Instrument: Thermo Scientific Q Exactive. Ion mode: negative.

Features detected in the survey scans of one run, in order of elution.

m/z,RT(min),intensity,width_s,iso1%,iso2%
139.023,1.06,9.7e4,19,-,-
258.975,1.07,1.1e5,19,-,-
276.978,1.07,8.0e4,19,-,-
242.961,1.07,4.2e4,10,-,-
197.958,1.09,1.3e5,20,-,-
229.009,1.09,1.1e5,16,-,-
356.915,1.09,3.7e4,16,34,-
108.022,1.10,4.3e4,18,-,-
206.942,1.11,4.5e4,31,-,-
241.001,1.14,1.1e5,25,-,-
302.928,1.14,1.0e5,17,-,-
344.975,1.14,6.8e4,17,-,-
301.931,1.14,4.6e4,16,-,-
199.954,1.15,4.9e4,20,-,-
239.059,1.15,4.9e4,14,-,-
330.919,1.16,8.4e4,25,20,37
404.941,1.16,3.6e4,25,-,-
380.905,1.17,7.2e4,25,28,-
329.152,1.20,1.1e5,25,-,-
114.897,1.21,4.4e4,4,-,-
312.908,1.24,9.0e4,25,-,-
125.900,1.26,2.5e5,5,-,-
379.909,1.26,4.0e4,25,-,-
114.975,1.28,4.9e4,11,-,-
189.030,1.28,3.8e4,71,-,-
203.869,1.29,8.5e4,23,-,-
215.837,1.31,9.1e4,23,-,-
440.872,1.31,3.6e4,25,-,-
209.934,1.36,8.8e4,38,-,-
300.968,1.37,2.0e5,30,-,-
205.867,1.37,8.2e4,23,-,-
236.953,1.37,7.8e4,74,-,-
254.882,1.37,5.0e4,53,-,-
217.836,1.37,4.1e4,23,-,-
210.931,1.38,3.3e5,48,-,-
276.931,1.38,2.2e5,27,-,-
125.900,1.38,2.1e5,48,-,-
335.902,1.38,5.9e4,18,-,-
114.975,1.38,5.2e4,7,-,-
200.119,1.38,4.8e4,95,-,-
299.971,1.38,4.5e4,26,-,-
137.010,1.38,4.1e4,79,-,-
288.909,1.38,3.9e4,49,-,-
126.950,1.38,3.6e4,12,-,-
146.908,1.39,2.5e5,25,-,-
194.906,1.39,1.6e5,76,-,-
137.986,1.39,9.0e4,79,-,-
187.107,1.39,6.9e4,97,-,-
252.978,1.39,5.9e4,41,-,-
275.935,1.39,5.5e4,27,-,-
252.884,1.39,4.8e4,50,-,-
337.898,1.39,4.5e4,22,-,-
250.981,1.40,1.6e5,48,-,-
114.897,1.40,5.2e4,23,-,-
126.859,1.40,3.6e4,29,-,-
148.906,1.42,1.2e5,23,-,-
119.976,1.42,8.4e4,72,-,-
95.952,1.42,3.8e4,55,-,-
196.994,1.43,3.1e5,67,-,-
336.898,1.43,2.4e5,17,-,-
80.917,1.43,1.5e5,72,-,-
232.979,1.43,1.2e5,49,-,-
78.919,1.43,1.1e5,78,-,-
147.946,1.43,1.0e5,56,-,-
286.912,1.43,9.9e4,44,-,-
173.957,1.43,6.2e4,69,18,-
149.944,1.43,3.9e4,58,-,-
174.954,1.43,3.8e4,74,-,-
258.921,1.44,1.8e5,26,-,-
232.924,1.44,9.2e4,51,-,-
222.990,1.44,8.1e4,31,-,-
313.931,1.44,6.8e4,70,17,-
105.046,1.44,5.4e4,95,-,-
360.935,1.44,5.3e4,25,-,-
340.924,1.44,4.9e4,17,-,-
339.927,1.44,4.3e4,26,-,-
257.925,1.44,4.0e4,26,-,-
221.030,1.44,3.9e4,73,-,-
108.021,1.44,3.8e4,37,-,-
167.836,1.45,1.8e5,3,-,-
169.833,1.45,1.6e5,3,-,-
171.832,1.45,5.3e4,4,-,-
237.950,1.45,3.8e4,49,-,-
111.020,1.46,1.5e5,32,-,-
135.045,1.46,1.2e5,76,-,-
171.102,1.46,9.4e4,31,12,-
77.015,1.46,6.0e4,18,-,-
167.065,1.46,6.0e4,23,-,-
72.993,1.46,5.0e4,33,-,-
114.019,1.46,4.7e4,35,-,-
100.004,1.46,4.2e4,30,-,-
185.118,1.46,3.6e4,39,-,-
143.071,1.47,1.2e5,30,-,-
157.087,1.47,1.0e5,27,-,-
151.040,1.47,6.5e4,35,-,-
105.038,1.47,6.5e4,29,-,-
92.034,1.47,5.6e4,25,-,-
171.020,1.47,4.1e4,31,-,-
169.087,1.48,8.2e4,24,-,-
118.041,1.48,6.2e4,31,-,-
150.002,1.48,5.5e4,30,-,-
137.035,1.48,5.2e4,28,-,-
74.024,1.48,5.1e4,29,-,-
164.071,1.48,4.9e4,17,-,-
125.097,1.48,3.9e4,22,-,-
112.040,1.48,3.7e4,38,-,-
128.035,1.50,4.9e4,31,-,-
389.291,1.50,4.5e4,22,-,-
72.009,1.50,4.2e4,72,-,-
88.004,1.50,3.8e4,31,-,-
123.056,1.51,3.7e4,61,-,-
110.036,1.52,4.0e4,41,-,-
148.906,1.53,7.3e4,3,-,-
109.040,1.53,6.6e4,50,-,-
120.987,1.53,4.1e4,8,-,-
156.990,1.55,8.8e4,73,-,-
121.072,1.56,4.4e4,18,-,-
148.906,1.59,7.9e4,3,-,-
148.906,1.65,8.1e4,5,-,-
281.248,1.77,8.4e4,3,-,-
148.906,1.80,8.2e4,15,-,-
298.943,1.97,2.7e5,9,4,4
489.277,1.97,1.4e5,8,30,-
98.949,1.99,1.4e5,9,-,-
100.946,1.99,4.4e4,8,-,-
439.113,2.04,1.0e5,9,-,-
473.282,2.04,7.8e4,9,33,-
309.174,2.05,6.1e4,9,16,-
547.282,2.05,4.5e4,9,31,-
215.997,2.05,3.8e4,11,-,-
339.200,2.08,3.4e5,9,20,4
218.979,2.08,8.5e4,9,-,-
499.149,2.08,6.6e4,8,19,-
200.986,2.08,5.6e4,10,-,-
187.007,2.08,5.1e4,9,-,-
250.145,2.09,8.9e4,11,17,-
328.065,2.09,4.5e4,8,22,-
485.133,2.10,7.2e4,8,19,-
172.991,2.11,1.7e5,9,7,-
315.136,2.12,3.7e5,8,13,-
148.906,2.13,1.1e5,14,-,-
283.110,2.13,9.3e4,7,14,-
158.987,2.13,4.7e4,10,-,-
229.958,2.15,5.3e4,9,-,-
156.012,2.17,7.6e4,10,-,-
188.905,2.19,5.7e4,87,-,-
243.992,2.22,9.9e4,11,-,-
118.918,2.22,7.1e4,21,-,-
300.870,2.22,6.0e4,71,-,-
126.859,2.22,3.8e4,11,-,-
239.013,2.25,6.7e4,9,-,-
217.017,2.25,3.9e4,9,-,-
239.129,2.29,5.8e4,6,-,-
248.080,2.32,2.6e5,5,26,-
497.167,2.32,4.9e4,6,27,-
272.883,2.32,4.1e4,30,-,-
126.953,2.33,7.5e4,6,-,-
207.012,2.33,4.5e4,6,-,-
241.072,2.33,4.4e4,4,-,-
278.000,2.34,1.1e5,85,-,-
94.951,2.34,3.7e4,9,-,-
137.024,2.39,6.9e4,20,-,-
339.326,2.39,3.9e4,7,-,-
82.954,2.40,1.7e5,11,-,-
327.233,2.40,1.6e5,5,21,-
246.007,2.41,2.0e5,11,7,-
126.953,2.41,5.5e4,4,-,-
311.295,2.42,2.8e5,5,19,-
84.951,2.42,6.3e4,8,-,-
95.010,2.42,3.7e4,11,-,-
329.248,2.43,4.7e4,5,-,-
303.233,2.44,3.3e5,6,26,-
91.022,2.44,2.3e5,3,-,-
379.252,2.44,1.6e5,5,18,-
284.114,2.44,6.1e4,4,-,-
160.914,2.44,3.7e4,13,-,-
73.029,2.45,3.2e5,63,4,-
224.028,2.45,2.2e5,4,-,-
343.285,2.45,1.5e5,5,27,-
134.894,2.45,9.7e4,25,-,-
567.535,2.45,5.2e4,4,-,-
94.951,2.45,3.9e4,8,-,-
101.024,2.46,1.7e5,16,-,-
269.248,2.47,2.8e5,6,19,-
501.431,2.47,6.3e4,8,-,-
970.222,2.47,6.3e4,4,-,-
915.597,2.47,5.2e4,8,-,-
138.953,2.47,4.8e4,17,-,-
121.014,2.47,4.1e4,32,-,-
283.417,2.48,2.0e5,4,19,-
539.503,2.48,1.3e5,4,37,-
277.217,2.48,5.0e4,5,-,-
669.530,2.48,4.6e4,5,-,-
371.077,2.48,4.3e4,5,-,-
315.254,2.49,3.8e5,5,20,-
351.220,2.49,2.5e5,5,18,-
283.113,2.49,1.7e5,4,-,-
511.472,2.49,1.6e5,5,41,-
894.204,2.49,7.0e4,6,-,-
165.108,2.49,5.5e4,5,-,-
191.107,2.49,5.5e4,33,-,-
209.129,2.49,5.0e4,5,-,-
968.223,2.49,5.0e4,8,93,-
743.192,2.49,4.8e4,5,-,-
621.473,2.49,4.5e4,6,-,-
655.551,2.50,1.6e5,8,43,-
773.587,2.50,1.4e5,6,46,16
253.217,2.50,1.3e5,6,26,-
820.186,2.50,9.4e4,6,78,48
431.139,2.50,9.1e4,7,-,-
746.167,2.50,8.6e4,6,64,40
895.205,2.50,6.5e4,6,64,33
896.182,2.50,4.3e4,5,58,-
823.738,2.50,3.7e4,5,-,-
161.108,2.50,3.6e4,77,-,-
447.134,2.51,4.1e5,5,20,-
241.217,2.51,3.2e5,5,22,-
599.488,2.51,2.3e5,8,36,11
473.399,2.51,2.1e5,7,-,-
182.046,2.51,2.1e5,9,12,-
697.291,2.51,1.6e5,6,-,-
672.149,2.51,7.8e4,7,43,-
698.285,2.51,6.5e4,6,39,-
177.996,2.51,5.5e4,8,-,-
150.056,2.51,4.2e4,15,-,-
393.241,2.51,4.1e4,6,-,-
701.556,2.51,7.4e4,9,-,-
729.588,2.51,5.9e4,8,45,-
669.174,2.51,4.0e4,5,-,-
200.986,2.51,4.0e4,18,-,-
163.061,2.51,3.8e4,8,-,-
312.901,2.51,3.8e4,7,75,-
309.170,2.51,3.5e4,4,-,-
299.201,2.52,3.6e5,5,22,-
254.030,2.52,7.0e4,4,-,-
163.040,2.52,5.1e4,9,-,-
822.165,2.52,4.5e4,7,67,47
391.288,2.52,4.4e4,16,-,-
446.083,2.53,4.6e4,9,-,-
301.217,2.54,1.4e5,10,18,-
748.147,2.54,7.0e4,7,62,28
598.130,2.54,6.9e4,6,39,-
474.403,2.54,6.3e4,7,-,-
585.328,2.54,5.9e4,7,-,-
233.154,2.55,3.1e5,8,19,-
297.243,2.55,3.0e5,5,19,-
431.086,2.55,2.7e5,7,23,19
443.247,2.55,2.0e5,9,21,-
213.186,2.55,9.5e4,6,-,-
339.927,2.55,8.4e4,12,-,-
674.128,2.55,7.7e4,6,-,-
357.938,2.55,4.8e4,12,-,-
824.144,2.55,3.9e4,8,72,-
537.147,2.55,3.8e4,5,-,-
702.560,2.55,3.7e4,8,-,-
356.171,2.56,3.5e5,5,18,-
154.014,2.56,2.4e5,10,-,-
236.105,2.56,1.6e5,6,16,-
251.013,2.56,1.5e5,7,-,-
221.154,2.56,1.2e5,9,14,-
149.024,2.56,1.1e5,8,-,-
595.541,2.56,5.1e4,6,-,-
750.126,2.56,3.8e4,7,-,-
250.145,2.57,1.1e5,9,15,-
207.166,2.57,9.3e4,3,-,-
291.196,2.58,1.4e5,7,26,-
253.123,2.58,5.2e4,5,-,-
265.181,2.59,4.1e5,6,17,-
164.973,2.59,9.7e4,10,-,-
537.201,2.59,9.1e4,7,-,-
505.175,2.59,5.0e4,8,-,-
96.977,2.60,1.1e5,34,-,-
396.348,2.61,3.0e5,5,27,-
74.990,2.61,1.9e5,3,-,-
600.109,2.61,8.3e4,5,48,-
676.107,2.61,6.0e4,7,63,-
95.010,2.61,4.8e4,13,-,-
76.970,2.62,3.5e5,30,-,-
269.212,2.62,2.0e5,6,19,-
221.082,2.62,1.7e5,5,-,-
357.068,2.62,1.6e5,8,19,-
221.104,2.62,1.1e5,91,-,-
357.014,2.62,7.6e4,6,-,-
188.951,2.62,6.7e4,3,-,-
220.147,2.62,6.5e4,7,-,-
106.041,2.62,6.2e4,15,-,-
349.055,2.62,5.8e4,3,-,-
510.058,2.62,5.6e4,6,-,-
224.803,2.62,4.1e4,23,-,-
145.040,2.62,4.1e4,11,-,-
119.035,2.62,3.7e4,14,-,-
158.126,2.62,3.7e4,71,-,-
226.061,2.62,3.6e4,14,-,-
185.154,2.63,1.2e5,7,-,-
450.092,2.63,9.2e4,3,-,-
526.090,2.63,8.7e4,5,-,-
376.074,2.63,8.6e4,3,-,-
436.040,2.63,8.5e4,3,-,-
267.054,2.63,7.4e4,8,-,-
452.071,2.63,6.6e4,2,-,-
247.170,2.63,6.4e4,6,-,-
196.025,2.63,6.3e4,7,-,-
522.082,2.63,6.1e4,2,-,-
235.181,2.63,6.0e4,15,-,-
524.111,2.63,5.9e4,7,-,-
581.049,2.63,5.0e4,5,-,-
142.051,2.63,4.9e4,7,-,-
113.024,2.63,4.7e4,3,-,-
377.038,2.63,4.5e4,6,-,-
121.004,2.63,4.5e4,116,-,-
284.083,2.63,4.4e4,4,-,-
523.061,2.63,4.0e4,6,-,-
168.030,2.63,4.0e4,4,-,-
295.085,2.63,3.9e4,18,-,-
225.062,2.64,3.7e5,13,-,-
316.074,2.64,3.6e5,6,11,-
74.990,2.64,3.4e5,2,-,-
225.007,2.64,2.7e5,9,-,-
387.097,2.64,2.7e5,14,30,60
473.384,2.64,1.8e5,6,29,-
431.032,2.64,1.3e5,7,-,-
119.947,2.64,1.1e5,5,-,-
167.836,2.64,1.1e5,7,-,-
242.176,2.64,1.0e5,5,-,-
463.095,2.64,1.0e5,6,-,-
436.245,2.64,8.0e4,6,-,-
327.094,2.64,6.1e4,5,-,-
75.962,2.64,5.8e4,5,-,-
369.051,2.64,5.8e4,3,-,-
242.038,2.64,5.1e4,5,-,-
100.933,2.64,4.4e4,8,-,-
136.026,2.64,4.3e4,14,-,-
213.015,2.64,4.2e4,5,-,-
419.051,2.64,4.0e4,4,-,-
239.023,2.64,3.9e4,9,-,-
76.970,2.65,3.9e5,8,-,-
498.273,2.65,2.3e5,4,-,-
445.084,2.65,2.0e5,13,-,-
93.001,2.65,1.7e5,5,-,-
317.072,2.65,1.6e5,6,-,-
91.957,2.65,1.5e5,3,-,-
416.022,2.65,1.3e5,5,-,-
134.865,2.65,1.1e5,16,-,-
257.239,2.65,1.0e5,3,-,-
224.165,2.65,1.0e5,6,-,-
305.023,2.65,8.7e4,7,-,-
507.029,2.65,8.5e4,6,-,-
299.259,2.65,7.9e4,6,-,-
120.045,2.65,5.4e4,5,-,-
602.247,2.65,5.1e4,5,-,-
493.033,2.65,4.8e4,6,-,-
197.093,2.65,4.5e4,55,-,-
311.295,2.66,3.0e5,6,-,-
283.415,2.66,2.2e5,7,-,-
110.958,2.66,2.0e5,10,-,-
115.076,2.66,1.8e5,75,-,-
539.251,2.66,1.8e5,6,-,-
431.337,2.66,1.7e5,8,-,-
150.009,2.66,1.4e5,12,-,-
357.014,2.66,1.3e5,9,-,-
135.012,2.66,1.3e5,3,-,-
449.043,2.66,1.0e5,5,-,-
227.004,2.66,8.0e4,4,-,-
457.225,2.66,7.9e4,7,-,-
524.269,2.66,7.9e4,8,-,-
122.024,2.66,6.5e4,19,-,-
122.975,2.66,6.4e4,5,-,-
136.863,2.66,5.8e4,6,-,-
265.075,2.67,3.6e5,35,-,-
179.035,2.67,3.5e5,6,-,-
300.026,2.67,3.4e5,7,-,-
74.990,2.67,2.9e5,2,-,-
301.023,2.67,2.8e5,7,-,-
389.076,2.67,2.7e5,7,-,-
267.090,2.67,2.4e5,14,-,-
373.099,2.67,1.9e5,5,-,-
524.144,2.67,1.5e5,2,-,-
167.020,2.67,1.4e5,5,-,-
92.021,2.67,1.2e5,7,-,-
250.002,2.67,1.1e5,3,-,-
169.833,2.67,8.9e4,8,-,-
471.254,2.67,8.8e4,6,-,-
613.540,2.67,8.5e4,6,-,-
302.165,2.67,8.3e4,5,-,-
188.035,2.67,7.9e4,5,-,-
448.328,2.67,6.5e4,5,-,-
538.254,2.67,5.8e4,4,-,-
119.976,2.67,3.8e4,18,-,-
418.051,2.68,4.1e5,3,-,-
241.039,2.68,3.4e5,8,-,-
401.290,2.68,2.5e5,8,-,-
715.608,2.68,2.4e5,6,40,-
281.106,2.68,2.0e5,5,-,-
400.306,2.68,1.8e5,5,-,-
312.901,2.68,1.6e5,6,-,-
521.082,2.68,1.6e5,7,-,-
211.134,2.68,1.4e5,8,-,-
136.991,2.68,1.2e5,3,-,-
401.087,2.68,1.1e5,4,-,-
467.243,2.68,1.0e5,6,-,-
